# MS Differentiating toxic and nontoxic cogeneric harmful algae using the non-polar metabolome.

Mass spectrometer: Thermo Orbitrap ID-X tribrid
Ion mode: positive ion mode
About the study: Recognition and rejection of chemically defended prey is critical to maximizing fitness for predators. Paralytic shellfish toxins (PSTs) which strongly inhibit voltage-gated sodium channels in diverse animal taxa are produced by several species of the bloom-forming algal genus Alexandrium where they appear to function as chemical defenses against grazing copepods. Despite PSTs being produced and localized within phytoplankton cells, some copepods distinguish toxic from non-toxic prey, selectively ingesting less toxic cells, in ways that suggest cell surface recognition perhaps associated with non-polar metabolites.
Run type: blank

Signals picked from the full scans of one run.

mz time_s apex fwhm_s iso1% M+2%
530.348 124 7.5e5 3 31 -
644.494 124 6.0e5 3 34 -
600.468 125 6.7e5 4 35 -
578.437 125 2.9e6 4 61 -
438.379 125 1.1e6 6 26 -
556.442 125 8.2e5 4 36 -
1138.840 126 1.6e6 4 71 25
512.416 126 1.2e6 3 22 4
562.402 126 7.0e5 3 36 -
422.384 126 6.0e5 6 28 -
394.353 126 5.5e5 6 23 -
285.290 126 8.8e6 3 20 1
372.395 126 1.1e6 3 21 -
468.389 127 1.2e6 3 24 -
424.363 128 1.7e6 3 23 -
607.458 128 3.0e6 3 62 -
554.508 128 8.2e5 3 39 -
452.395 128 7.8e5 3 30 -
958.610 128 6.0e5 3 57 25
502.389 128 5.6e5 3 30 -
618.380 129 3.0e6 3 41 10
408.368 129 2.3e6 3 21 -
576.332 129 1.9e6 3 34 7
380.337 129 1.6e6 3 21 -
1196.882 129 1.4e6 3 66 25
363.311 129 1.4e6 3 21 -
935.534 129 1.1e6 3 56 21
632.395 129 1.1e6 3 35 10
531.274 129 9.9e5 3 35 7
930.579 129 9.7e5 3 49 15
548.301 129 9.5e5 3 33 -
774.558 129 6.9e5 3 42 9
364.342 129 2.6e6 3 23 -
319.284 129 2.0e6 3 20 -
336.311 129 1.3e6 3 18 -
730.531 129 1.3e6 3 39 -
341.266 129 1.0e6 3 14 -
660.429 129 6.7e5 3 35 -
590.351 129 5.6e5 3 37 -
686.505 130 2.1e6 3 33 9
642.479 130 2.9e6 3 33 6
352.321 130 1.2e6 4 21 -
312.363 130 7.6e5 3 21 -
724.410 131 6.1e6 3 37 8
654.332 131 5.5e6 3 36 8
738.426 131 5.1e6 3 47 9
682.363 131 4.8e6 3 40 9
598.453 131 3.7e6 3 30 5
636.479 131 3.0e6 3 86 -
637.305 131 1.1e6 3 34 -
1254.924 131 1.0e6 3 89 33
554.426 131 3.1e6 3 32 -
439.426 131 6.4e5 4 30 -
658.510 132 6.0e5 7 35 8
424.264 132 5.8e5 3 35 -
510.400 133 1.7e6 3 27 -
614.484 133 7.4e5 6 35 -
665.500 133 3.3e6 3 69 -
369.384 133 2.1e6 3 26 3
466.374 133 1.0e6 3 - -
1312.965 133 9.7e5 3 76 30
494.405 133 7.1e5 3 30 -
570.458 134 8.9e5 6 32 -
430.389 134 2.0e6 3 25 -
694.521 135 3.4e6 3 71 -
1371.007 135 7.5e5 3 78 36
270.316 135 8.0e5 3 21 -
371.101 135 6.4e5 3 12 15
582.207 136 1.4e6 3 32 20
554.176 136 1.3e6 3 31 26
438.379 136 5.7e5 6 26 -
388.394 136 5.2e6 3 30 4
381.420 136 4.1e6 3 33 4
723.542 136 3.6e6 3 90 -
669.454 136 9.5e5 3 67 -
691.467 136 7.6e5 3 71 -
1429.049 136 6.7e5 4 86 33
647.441 137 1.1e6 3 67 -
752.563 137 3.9e6 3 67 -
625.428 137 1.4e6 3 56 -
603.415 137 1.3e6 4 58 -
365.248 137 1.1e6 3 21 -
530.420 138 1.0e6 3 41 -
528.862 138 6.6e5 5 54 -
581.402 139 1.1e6 3 74 -
559.388 139 1.2e6 3 63 -
506.849 139 7.2e5 4 47 -
672.526 139 6.7e5 3 42 -
781.583 140 3.2e6 4 78 -
537.375 140 1.1e6 3 59 -
628.499 140 8.3e5 3 38 -
515.362 140 7.8e5 3 60 -
427.303 141 1.2e6 4 22 -
584.473 141 1.0e6 3 34 -
313.321 141 1.6e7 3 19 2
400.426 141 2.7e6 3 24 3
810.605 141 2.4e6 3 94 -
924.639 141 1.5e6 3 46 15
414.442 141 1.2e6 3 28 -
354.337 141 1.0e6 4 23 -
